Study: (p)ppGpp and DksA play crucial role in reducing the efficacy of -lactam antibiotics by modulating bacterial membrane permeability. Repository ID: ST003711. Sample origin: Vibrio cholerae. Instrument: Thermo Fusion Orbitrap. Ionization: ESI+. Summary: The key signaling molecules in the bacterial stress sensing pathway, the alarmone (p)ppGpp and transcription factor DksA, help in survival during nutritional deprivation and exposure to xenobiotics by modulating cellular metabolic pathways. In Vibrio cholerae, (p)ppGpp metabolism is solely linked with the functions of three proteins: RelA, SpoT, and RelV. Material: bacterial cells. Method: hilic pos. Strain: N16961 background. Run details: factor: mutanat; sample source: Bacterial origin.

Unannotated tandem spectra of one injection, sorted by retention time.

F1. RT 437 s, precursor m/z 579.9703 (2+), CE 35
                Ion m/z  Relative intensity (%)
               644.9360                      12
               562.9327                      11
               538.9713                       6
               480.9293                      17
               456.9679                       6
               398.9257                      26
               374.9643                       8
               316.9223                      59
               292.9609                      40
               268.9996                      29
               234.9188                      18
               186.9962                      46
               128.9542                     100
               104.9929                      51

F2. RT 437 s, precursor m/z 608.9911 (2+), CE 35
                Ion m/z  Relative intensity (%)
               784.9818                       4
               702.9781                      10
               620.9750                      20
               538.9714                      22
               456.9677                      21
               374.9644                      26
               316.9222                       9
               293.9641                       4
               292.9609                      94
               268.9996                      68
               234.9188                       4
               186.9962                      92
               128.9542                     100
               104.9929                      94

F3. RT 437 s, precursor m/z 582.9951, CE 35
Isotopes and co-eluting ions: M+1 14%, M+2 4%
                Ion m/z  Relative intensity (%)
               433.0064                       9
               418.9907                       9
               351.0030                       5
               268.9996                     100
               254.9838                      32
               186.9962                      84
               172.9804                       9
               128.9541                       5
               104.9929                      98
                90.9772                       5

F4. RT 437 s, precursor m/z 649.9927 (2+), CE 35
                Ion m/z  Relative intensity (%)
               784.9818                       6
               702.9780                      12
               620.9749                      17
               538.9714                      20
               456.9679                      23
               433.0067                       5
               374.9644                      30
               293.9647                       4
               292.9609                      97
               268.9996                      79
               186.9962                     100
               128.9542                      87
               104.9929                     100

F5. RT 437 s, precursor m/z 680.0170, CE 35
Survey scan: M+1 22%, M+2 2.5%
                Ion m/z  Relative intensity (%)
               516.0134                       4
               434.0100                      31
               433.0066                      32
               352.0065                       6
               351.0031                      10
               270.0031                      39
               268.9997                     100
               187.9995                      22
               186.9963                      91
               128.9541                       5
               105.9962                       9
               104.9930                      90

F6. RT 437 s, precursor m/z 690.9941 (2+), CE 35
                Ion m/z  Relative intensity (%)
               784.9816                       6
               702.9781                      11
               620.9751                      12
               538.9711                      18
               456.9679                      22
               433.0065                       8
               374.9644                      28
               316.9222                      14
               292.9609                      98
               268.9996                      87
               234.9186                       6
               186.9962                     100
               128.9542                      89
               104.9929                     100

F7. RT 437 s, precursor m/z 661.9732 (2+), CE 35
                Ion m/z  Relative intensity (%)
               726.9405                       8
               644.9357                      12
               562.9327                      16
               480.9292                      30
               456.9679                       7
               398.9258                      45
               374.9641                       8
               316.9223                      98
               292.9609                      43
               268.9996                      65
               234.9188                      18
               186.9962                      91
               128.9541                      90
               104.9929                     100

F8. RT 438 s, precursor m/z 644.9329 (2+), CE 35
                Ion m/z  Relative intensity (%)
               562.9327                      10
               480.9291                      40
               398.9256                      43
               316.9222                     100
               234.9187                      54
               128.9541                      36

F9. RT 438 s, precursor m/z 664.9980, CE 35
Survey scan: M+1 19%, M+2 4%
                Ion m/z  Relative intensity (%)
               500.9940                       4
               433.0065                      36
               418.9908                      23
               351.0032                      10
               268.9996                     100
               254.9838                      24
               186.9962                      89
               172.9804                       8
               104.9929                      86

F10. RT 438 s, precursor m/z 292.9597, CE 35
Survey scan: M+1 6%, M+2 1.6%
                Ion m/z  Relative intensity (%)
               128.9542                     100

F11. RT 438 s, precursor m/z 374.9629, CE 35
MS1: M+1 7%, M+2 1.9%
                Ion m/z  Relative intensity (%)
               292.9608                       4
               128.9542                     100

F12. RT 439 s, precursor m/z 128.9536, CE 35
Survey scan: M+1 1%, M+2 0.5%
                Ion m/z  Relative intensity (%)
               128.9541                     100
                62.9821                      59
                61.9743                      15

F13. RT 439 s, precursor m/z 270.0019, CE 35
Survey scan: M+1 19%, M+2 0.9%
                Ion m/z  Relative intensity (%)
               187.9995                      11
               186.9961                       6
               105.9962                      44
               104.9930                     100

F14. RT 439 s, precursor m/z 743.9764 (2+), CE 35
                Ion m/z  Relative intensity (%)
               726.9390                       5
               644.9359                      11
               562.9324                      19
               480.9291                      29
               433.0066                       5
               398.9256                      40
               374.9644                       6
               316.9222                      76
               292.9608                      26
               268.9995                      88
               234.9187                      10
               186.9962                     100
               128.9541                      42
               104.9929                      90

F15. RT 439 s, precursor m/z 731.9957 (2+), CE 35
                Ion m/z  Relative intensity (%)
               784.9818                       6
               702.9783                       9
               620.9749                      12
               538.9714                      18
               456.9677                      22
               433.0066                      17
               374.9644                      24
               351.0029                       5
               292.9609                      86
               270.0030                       6
               268.9996                     100
               186.9962                      87
               128.9541                      66
               104.9929                      80

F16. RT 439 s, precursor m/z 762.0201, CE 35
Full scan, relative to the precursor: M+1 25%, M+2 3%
                Ion m/z  Relative intensity (%)
               516.0134                      11
               515.0098                      10
               434.0098                      33
               433.0065                      36
               352.0063                       4
               351.0030                       8
               270.0030                      36
               268.9997                     100
               187.9995                      19
               186.9963                      88
               128.9541                       4
               105.9962                       8
               104.9930                      86

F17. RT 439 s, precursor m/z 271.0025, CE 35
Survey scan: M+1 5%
                Ion m/z  Relative intensity (%)
               144.9854                      20
               128.9541                      18
               106.9970                      17
               105.9962                       5
               104.9929                      41
                62.9822                     100

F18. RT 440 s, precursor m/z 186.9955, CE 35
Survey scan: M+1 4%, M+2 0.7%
                Ion m/z  Relative intensity (%)
               104.9930                     100

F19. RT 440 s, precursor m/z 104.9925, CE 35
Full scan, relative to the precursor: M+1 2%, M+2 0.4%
                Ion m/z  Relative intensity (%)
               104.9928                      47
               100.0916                      10
                86.9634                      10
                82.0338                      11
                68.0868                      10
                64.0162                     100
                62.9821                       9
                57.0025                       9
                52.9631                      10

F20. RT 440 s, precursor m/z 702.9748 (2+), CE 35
                Ion m/z  Relative intensity (%)
               538.9713                      19
               456.9678                      27
               374.9644                      28
               316.9222                       8
               292.9611                      75
               268.9996                       7
               186.9962                       8
               128.9542                     100
               104.9929                       8

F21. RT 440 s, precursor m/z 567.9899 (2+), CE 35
                Ion m/z  Relative intensity (%)
               702.9776                       6
               620.9748                      16
               538.9713                      25
               456.9677                      20
               374.9643                      23
               292.9610                      86
               268.9996                      58
               186.9963                      82
               128.9543                     100
               104.9930                      84

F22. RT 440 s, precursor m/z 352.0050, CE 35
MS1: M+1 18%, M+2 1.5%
                Ion m/z  Relative intensity (%)
               270.0029                       8
               268.9995                       5
               187.9996                      32
               186.9962                      46
               105.9962                      23
               104.9930                     100

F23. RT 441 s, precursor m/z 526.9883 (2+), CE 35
                Ion m/z  Relative intensity (%)
               620.9749                      10
               538.9713                      20
               456.9679                      18
               374.9644                      19
               292.9610                      73
               268.9997                      51
               186.9963                      70
               128.9543                     100
               104.9930                      71

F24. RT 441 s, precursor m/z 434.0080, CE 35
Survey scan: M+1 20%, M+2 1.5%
                Ion m/z  Relative intensity (%)
               270.0030                      15
               268.9996                      19
               187.9996                      22
               186.9963                      58
               105.9962                      16
               104.9930                     100

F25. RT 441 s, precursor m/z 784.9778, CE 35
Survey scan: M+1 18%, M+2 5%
                Ion m/z  Relative intensity (%)
               538.9714                      15
               456.9679                      21
               374.9645                      20
               316.9224                       5
               292.9611                      53
               268.9997                       6
               186.9962                       7
               128.9543                     100
               104.9929                       8

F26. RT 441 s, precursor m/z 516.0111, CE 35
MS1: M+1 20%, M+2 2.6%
                Ion m/z  Relative intensity (%)
               292.9609                       5
               270.0032                      44
               268.9998                      82
               187.9996                      20
               186.9964                      71
               128.9542                      13
               105.9962                      13
               104.9930                     100

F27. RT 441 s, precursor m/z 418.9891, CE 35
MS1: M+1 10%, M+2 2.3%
                Ion m/z  Relative intensity (%)
               268.9995                      14
               254.9838                      14
               186.9962                      60
               172.9805                      11
               104.9930                     100
                90.9772                       9

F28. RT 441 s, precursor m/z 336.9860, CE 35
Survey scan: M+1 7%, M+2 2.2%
                Ion m/z  Relative intensity (%)
               254.9838                       6
               186.9962                      51
               172.9805                      14
               104.9930                     100
                90.9771                      13

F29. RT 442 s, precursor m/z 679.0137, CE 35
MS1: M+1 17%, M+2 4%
                Ion m/z  Relative intensity (%)
               515.0103                       7
               433.0068                      45
               351.0032                      12
               268.9999                     100
               186.9964                      82
               104.9930                      70

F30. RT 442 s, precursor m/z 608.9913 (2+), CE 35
                Ion m/z  Relative intensity (%)
               784.9813                       4
               702.9779                      11
               620.9747                      20
               538.9711                      24
               456.9677                      21
               374.9643                      26
               293.9643                       4
               292.9609                      98
               268.9996                      69
               186.9962                      93
               128.9542                     100
               104.9930                      96
